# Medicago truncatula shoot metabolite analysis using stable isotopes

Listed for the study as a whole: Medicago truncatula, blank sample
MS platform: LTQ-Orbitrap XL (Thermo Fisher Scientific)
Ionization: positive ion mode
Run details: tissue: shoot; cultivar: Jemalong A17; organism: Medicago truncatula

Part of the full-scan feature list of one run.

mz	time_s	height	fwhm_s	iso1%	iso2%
231.161	1186	5.4e5	6	24	-
456.233	1186	3.9e5	14	19	16
201.557	1186	3.2e5	10	17	-
305.123	1186	2.0e5	10	-	-
231.050	1186	1.9e5	12	-	-
349.163	1186	1.9e5	8	-	-
461.188	1186	1.8e5	14	16	-
371.145	1186	1.4e5	8	-	-
366.190	1186	9.9e4	8	-	-
415.196	1188	6.4e5	8	19	-
413.192	1188	6.3e5	8	19	-
227.153	1188	3.6e5	8	-	-
209.142	1188	3.5e5	8	15	-
211.147	1188	3.3e5	8	14	-
235.595	1188	2.8e5	8	20	-
236.598	1188	2.2e5	8	35	-
411.188	1188	2.2e5	8	-	-
107.086	1188	1.8e5	8	-	-
436.268	1188	1.5e5	8	23	82
387.202	1188	1.3e5	10	23	-
419.180	1190	1.0e5	10	-	-
224.092	1192	3.0e5	11	-	-
333.154	1192	1.7e5	9	-	-
331.150	1192	1.2e5	9	-	-
367.153	1194	1.7e5	9	-	-
444.237	1194	1.5e5	9	-	-
329.075	1194	1.1e5	11	-	-
457.253	1194	1.1e5	9	-	-
442.232	1194	9.5e4	9	-	-
194.539	1194	9.3e4	11	-	-
383.109	1196	1.8e5	9	16	-
199.074	1196	1.3e5	11	-	-
381.105	1196	9.5e4	9	-	-
432.281	1198	1.8e5	9	-	-
293.079	1201	1.7e5	11	-	-
347.168	1201	1.5e5	9	-	-
371.195	1201	1.5e5	9	19	-
227.128	1201	1.0e5	11	-	-
367.139	1203	1.6e5	9	-	-
289.071	1203	1.5e5	9	-	-
291.075	1203	1.2e5	11	-	-
213.162	1205	3.0e5	11	15	-
231.173	1205	1.6e5	9	-	-
233.177	1205	1.6e5	11	-	-
211.158	1205	1.6e5	11	-	-
375.215	1205	1.5e5	11	-	-
237.605	1205	1.4e5	11	-	-
373.211	1205	9.9e4	9	-	-
340.160	1207	4.8e5	13	13	11
345.116	1207	2.3e5	11	-	-
249.061	1207	1.9e5	11	-	-
495.210	1210	1.7e5	9	-	-
514.252	1212	3.9e5	9	23	89
613.143	1212	2.7e5	9	30	-
519.207	1212	1.8e5	9	-	-
512.248	1212	1.6e5	9	-	-
521.212	1212	1.3e5	9	-	-
607.130	1212	1.1e5	9	-	-
396.237	1212	1.1e5	9	-	-
373.161	1212	9.5e4	9	-	-
375.126	1214	5.8e5	8	15	24
177.112	1214	3.1e5	8	-	-
406.208	1214	2.9e5	11	18	-
353.144	1214	2.4e5	8	22	29
216.563	1214	2.3e5	8	18	-
209.117	1214	2.2e5	11	-	-
411.163	1214	2.1e5	8	-	-
159.102	1214	1.0e5	8	-	-
444.245	1216	2.4e5	11	-	-
348.148	1216	1.8e5	11	-	-
497.191	1216	1.4e5	11	23	91
427.218	1216	1.1e5	9	-	-
449.200	1216	9.3e4	9	-	-
456.213	1218	3.4e5	9	26	-
119.107	1220	3.4e5	9	-	-
302.208	1220	9.3e4	9	-	-
417.173	1223	2.5e5	9	25	16
377.181	1223	1.9e5	9	-	-
249.061	1223	1.7e5	9	-	-
391.210	1223	1.5e5	11	-	-
393.214	1223	1.3e5	9	-	-
412.218	1223	1.3e5	9	-	-
217.073	1223	1.1e5	9	-	-
365.112	1225	2.2e5	10	13	-
129.128	1225	1.4e5	15	-	-
319.116	1225	1.1e5	10	-	-
180.570	1227	5.8e5	10	12	-
279.171	1227	4.0e5	8	12	-
390.140	1227	3.6e5	8	17	15
333.166	1227	2.5e5	8	-	-
169.062	1227	2.4e5	10	-	-
160.057	1227	2.3e5	10	-	-
311.195	1227	2.1e5	13	11	-
456.222	1227	2.0e5	8	-	-
153.116	1227	1.9e5	8	-	-
149.142	1227	1.3e5	10	-	-
120.110	1227	1.3e5	10	-	-
395.095	1227	1.2e5	8	-	-
461.177	1227	1.2e5	8	-	-
333.177	1227	9.8e4	15	-	-
443.298	1229	4.1e5	8	23	-
238.071	1229	4.0e5	10	22	10
534.247	1229	3.8e5	12	31	-
532.243	1229	2.5e5	12	29	-
398.203	1231	2.0e5	8	-	-
363.165	1231	1.1e5	10	-	-
369.168	1233	4.2e5	10	-	-
347.149	1233	3.1e5	10	20	-
371.172	1233	2.8e5	10	-	-
391.150	1233	2.4e5	10	-	-
367.164	1233	2.0e5	10	-	-
363.179	1233	1.8e5	10	19	-
393.154	1233	1.5e5	10	-	-
224.574	1233	1.2e5	8	-	-
389.145	1233	1.1e5	10	-	-
361.175	1233	1.1e5	8	-	-
345.145	1233	1.0e5	10	-	-
414.226	1233	9.7e4	10	-	-
536.227	1235	1.8e5	11	-	-
476.307	1235	1.4e5	8	24	-
538.231	1235	1.4e5	11	35	18
412.200	1235	1.2e5	8	23	-
538.206	1235	1.0e5	8	-	-
414.197	1239	2.3e5	11	-	-
379.160	1239	1.7e5	11	-	-
614.255	1239	1.6e5	9	-	-
323.097	1239	1.4e5	9	-	-
419.153	1239	1.1e5	11	-	-
393.226	1241	3.0e5	9	21	-
395.230	1241	2.2e5	9	18	-
391.221	1241	1.5e5	9	-	-
193.578	1243	2.3e5	8	-	-
127.112	1243	1.5e5	8	-	-
109.101	1243	1.2e5	8	-	-
666.252	1243	9.5e4	8	-	-
541.158	1243	9.5e4	11	-	-
651.284	1246	9.5e4	8	-	-
342.107	1247	4.3e5	8	32	-
305.123	1247	3.9e5	10	13	10
369.168	1247	3.7e5	10	18	-
231.050	1247	3.3e5	10	10	-
662.287	1247	3.3e5	8	-	-
190.049	1247	3.0e5	10	21	-
349.153	1247	3.0e5	10	-	-
371.172	1247	3.0e5	10	-	-
127.039	1247	1.7e5	12	-	-
353.148	1247	1.7e5	10	17	-
645.261	1247	1.6e5	8	22	26
367.164	1247	1.6e5	10	-	-
361.081	1247	1.5e5	12	14	-
287.113	1247	1.5e5	10	-	-
386.195	1247	1.4e5	10	-	-
407.086	1247	1.3e5	12	-	-
355.152	1247	1.3e5	10	-	-
683.208	1247	1.2e5	8	-	-
388.199	1247	1.1e5	10	-	-
202.559	1247	1.1e5	10	-	-
181.044	1247	1.0e5	10	-	-
367.098	1247	1.0e5	10	-	-
667.243	1249	2.9e5	10	-	-
417.072	1249	1.6e5	8	31	-
158.961	1249	1.6e5	27	-	-
391.150	1249	1.2e5	10	-	-
343.110	1249	1.1e5	8	-	-
487.206	1249	1.1e5	8	-	-
687.290	1251	6.3e5	10	38	-
391.210	1251	2.0e5	10	19	-
385.640	1251	1.7e5	10	-	-
683.282	1251	1.7e5	10	-	-
393.214	1251	1.4e5	10	22	-
1013.426	1251	1.0e5	8	-	-
384.638	1251	9.7e4	8	-	-
709.309	1251	9.6e4	8	33	75
685.286	1253	1.9e5	10	38	-
713.280	1253	1.9e5	10	25	51
386.642	1253	1.3e5	8	32	-
711.276	1253	9.5e4	10	37	-
520.232	1255	6.2e5	9	29	-
518.228	1255	3.3e5	9	29	-
631.215	1255	9.6e4	11	33	-
569.321	1258	5.7e5	9	54	-
324.202	1258	3.1e5	9	-	-
193.578	1258	1.7e5	11	-	-
666.252	1258	1.2e5	14	-	-
127.112	1258	1.2e5	11	-	-
109.101	1258	9.8e4	11	-	-
449.143	1260	3.6e5	11	-	-
218.102	1260	2.1e5	11	-	-
481.158	1260	2.1e5	9	-	-
447.139	1260	1.8e5	11	-	-
466.170	1260	1.1e5	9	-	-
479.154	1260	1.1e5	9	-	-
175.148	1262	1.1e5	11	-	-
514.252	1262	9.6e4	9	-	-
279.171	1264	4.7e5	11	16	-
496.242	1264	1.8e5	11	-	-
378.140	1264	1.4e5	9	-	-
209.142	1264	1.2e5	11	-	-
211.147	1264	1.2e5	11	-	-
326.181	1264	1.2e5	9	-	-
477.211	1267	6.0e5	11	25	93
475.207	1267	2.1e5	9	24	-
494.238	1267	1.9e5	9	-	-
499.193	1267	1.4e5	7	23	100
520.334	1267	1.1e5	9	-	-
439.207	1269	1.8e5	8	18	13
391.210	1269	1.4e5	10	-	-
425.190	1269	1.4e5	8	-	-
438.216	1269	1.3e5	7	-	-
411.177	1269	1.0e5	10	-	-
419.167	1269	9.6e4	12	-	-
387.191	1271	3.3e5	11	24	-
461.189	1271	3.1e5	10	21	15
397.185	1271	2.9e5	10	20	-
683.291	1271	2.4e5	7	-	-
681.286	1271	1.4e5	11	44	-
395.180	1271	1.1e5	10	-	-
377.170	1271	1.1e5	10	-	-
721.321	1271	1.0e5	11	45	109
415.225	1271	9.6e4	7	-	-
812.377	1272	2.3e5	7	51	-
810.373	1272	1.4e5	7	-	-
384.187	1274	4.7e5	8	14	15
389.142	1274	3.8e5	10	16	15
972.469	1274	3.0e5	8	53	-
280.606	1274	2.4e5	16	-	-
519.179	1274	2.0e5	12	18	-
311.098	1274	1.7e5	8	-	-
293.087	1274	1.6e5	8	-	-
492.245	1274	1.5e5	8	22	-
525.195	1274	1.5e5	12	27	-
517.174	1274	1.1e5	10	-	-
275.077	1274	9.7e4	8	-	-
565.184	1274	9.3e4	14	33	-
523.191	1274	9.3e4	10	-	-
999.401	1274	9.2e4	8	-	-
979.428	1276	6.4e5	7	49	-
526.289	1276	6.3e5	8	24	12
209.154	1276	6.1e5	8	13	14
459.212	1276	3.8e5	8	22	-
739.315	1276	3.6e5	7	71	-
524.285	1276	3.6e5	8	27	-
738.312	1276	2.9e5	7	52	-
477.223	1276	2.8e5	8	32	-
499.704	1276	2.7e5	8	-	-
153.116	1276	2.5e5	8	-	-
258.088	1276	2.3e5	8	20	-
169.148	1276	2.3e5	8	-	-
977.424	1276	2.1e5	7	89	-
441.201	1276	1.7e5	8	20	80
233.177	1276	1.4e5	14	-	-
108.720	1276	1.3e5	7	-	-
108.498	1276	1.3e5	7	-	-
497.199	1276	1.2e5	8	-	-
193.148	1276	1.1e5	10	-	-
109.101	1276	1.0e5	12	-	-
556.263	1276	9.6e4	10	-	-
329.069	1277	1.7e5	8	-	-
301.165	1279	1.7e5	9	-	-
359.120	1279	9.4e4	11	-	-
435.164	1281	1.3e5	10	-	-
452.191	1281	1.1e5	10	-	-
279.604	1281	1.1e5	16	-	-
269.098	1281	1.0e5	9	-	-
357.116	1283	3.9e5	16	-	-
391.224	1283	1.0e5	8	-	-
218.103	1285	4.4e5	10	-	-
374.229	1285	4.2e5	10	-	-
536.227	1285	9.2e4	8	-	-
249.061	1287	5.9e5	11	9	-
414.211	1287	5.6e5	11	20	-
251.065	1287	5.2e5	11	11	-
218.069	1287	4.4e5	11	-	-
417.162	1287	4.0e5	8	-	-
231.050	1287	2.3e5	11	-	-
576.266	1287	2.2e5	8	26	-
412.207	1287	2.1e5	11	-	-
217.067	1287	1.6e5	11	-	-
375.165	1287	1.5e5	11	-	-
559.239	1287	1.3e5	8	-	-
393.176	1287	1.3e5	11	-	-
435.132	1287	1.2e5	11	-	-
581.221	1287	1.2e5	8	-	-
319.610	1287	1.1e5	6	-	-
527.154	1287	1.0e5	10	-	-
105.018	1287	9.6e4	11	-	-
187.044	1291	1.1e5	8	-	-
274.069	1293	4.8e5	12	14	-
175.039	1293	2.1e5	21	-	-
104.034	1293	1.6e5	8	-	-
234.076	1293	1.5e5	16	13	-
564.360	1293	9.5e4	8	-	-
477.211	1295	4.6e5	12	22	90
475.207	1295	1.6e5	12	22	-
499.193	1295	1.1e5	10	-	-
501.197	1295	1.0e5	12	26	-
211.147	1295	9.3e4	14	-	-
630.300	1297	6.1e5	8	27	16
628.295	1297	5.0e5	8	27	-
211.542	1297	3.6e5	10	14	-
365.085	1297	3.5e5	10	-	-
461.216	1297	2.8e5	8	-	-
471.269	1297	2.2e5	8	-	-
635.255	1297	1.7e5	10	-	-
479.226	1297	1.6e5	8	-	-
481.231	1297	1.6e5	8	-	-
459.212	1297	1.5e5	8	-	-
633.251	1297	1.4e5	10	-	-
626.291	1297	1.3e5	8	-	-
209.142	1297	1.3e5	12	-	-
494.237	1297	1.1e5	14	27	79
691.299	1299	2.5e5	12	38	57
689.295	1299	1.8e5	12	32	-
556.261	1299	1.4e5	8	-	-
521.224	1299	1.4e5	10	-	-
530.228	1301	6.1e5	10	28	-
349.150	1301	3.3e5	10	14	18
384.187	1301	3.2e5	8	13	29
468.245	1301	2.4e5	10	-	-
389.142	1301	2.3e5	8	-	-
166.034	1301	1.8e5	12	19	-
134.045	1301	1.3e5	10	-	-
473.200	1301	1.3e5	10	-	-
186.547	1301	1.3e5	10	-	-
528.223	1301	1.3e5	12	34	-
452.190	1301	1.1e5	10	-	-
435.164	1301	1.1e5	10	-	-
503.167	1301	1.0e5	8	-	-
154.526	1301	1.0e5	10	-	-
713.292	1301	9.2e4	10	35	77
520.232	1303	5.9e5	10	29	-
518.228	1303	3.6e5	10	29	-
673.300	1303	3.5e5	8	32	89
289.165	1303	2.5e5	10	-	-
426.225	1303	2.2e5	10	-	-
402.140	1303	2.0e5	10	-	-
223.122	1303	1.8e5	10	-	-
671.295	1303	1.7e5	10	38	-
385.175	1303	1.5e5	10	-	-
225.126	1305	5.7e5	10	13	-
424.220	1305	4.6e5	10	-	-
387.179	1305	4.5e5	10	19	-
370.244	1305	3.6e5	8	21	-
227.130	1305	2.7e5	10	-	-
342.213	1305	2.6e5	8	-	-
389.183	1305	2.5e5	10	-	-
422.216	1305	2.2e5	10	23	-
429.176	1305	2.1e5	10	25	-
445.141	1305	1.4e5	10	-	-
427.172	1305	1.2e5	10	-	-
431.180	1305	1.1e5	10	-	-
407.194	1305	1.0e5	10	-	-
371.157	1307	4.5e5	10	17	7
187.122	1307	1.8e5	10	10	-
364.197	1307	1.6e5	10	-	-
121.101	1307	1.3e5	10	-	-
369.152	1307	1.2e5	10	-	-
321.145	1309	5.1e5	8	20	-
184.086	1309	4.2e5	8	-	-
345.131	1309	3.5e5	8	17	-
333.167	1309	3.4e5	8	-	-
305.139	1309	2.9e5	8	15	-
167.107	1309	1.8e5	18	-	-
201.565	1309	1.7e5	8	-	-
214.578	1309	1.5e5	10	-	-
659.284	1309	1.4e5	8	-	-
661.288	1309	1.1e5	8	-	-
182.081	1309	1.0e5	10	-	-
297.097	1311	4.8e5	10	16	9
580.205	1311	1.6e5	10	32	65
518.216	1311	1.4e5	10	36	26
471.269	1313	1.2e5	8	-	-
405.151	1313	9.7e4	8	-	-
431.098	1315	3.7e5	8	24	-
555.137	1315	3.4e5	10	30	17
693.314	1315	2.2e5	12	40	-
553.133	1315	1.8e5	8	-	-
710.258	1315	1.0e5	8	-	-
331.164	1317	5.3e5	8	16	-
349.175	1317	1.7e5	14	19	-
329.160	1317	1.2e5	11	-	-
630.300	1317	1.0e5	12	-	-
357.177	1317	9.4e4	10	-	-
410.191	1320	2.5e5	11	16	-
355.139	1320	2.4e5	11	22	12
415.147	1320	1.5e5	11	-	-
418.171	1320	1.3e5	9	-	-
628.296	1320	9.9e4	9	-	-
373.150	1320	9.3e4	11	-	-
616.282	1322	2.0e5	7	-	-
471.135	1322	1.6e5	9	-	-
320.107	1322	1.5e5	9	-	-
339.092	1322	1.3e5	11	-	-
552.222	1322	1.3e5	9	39	-
188.128	1322	1.1e5	9	-	-
184.003	1322	1.1e5	92	-	-
498.257	1324	4.1e5	9	24	11
496.253	1324	3.1e5	9	23	-
461.216	1324	2.2e5	11	29	26
479.226	1324	2.0e5	9	18	109
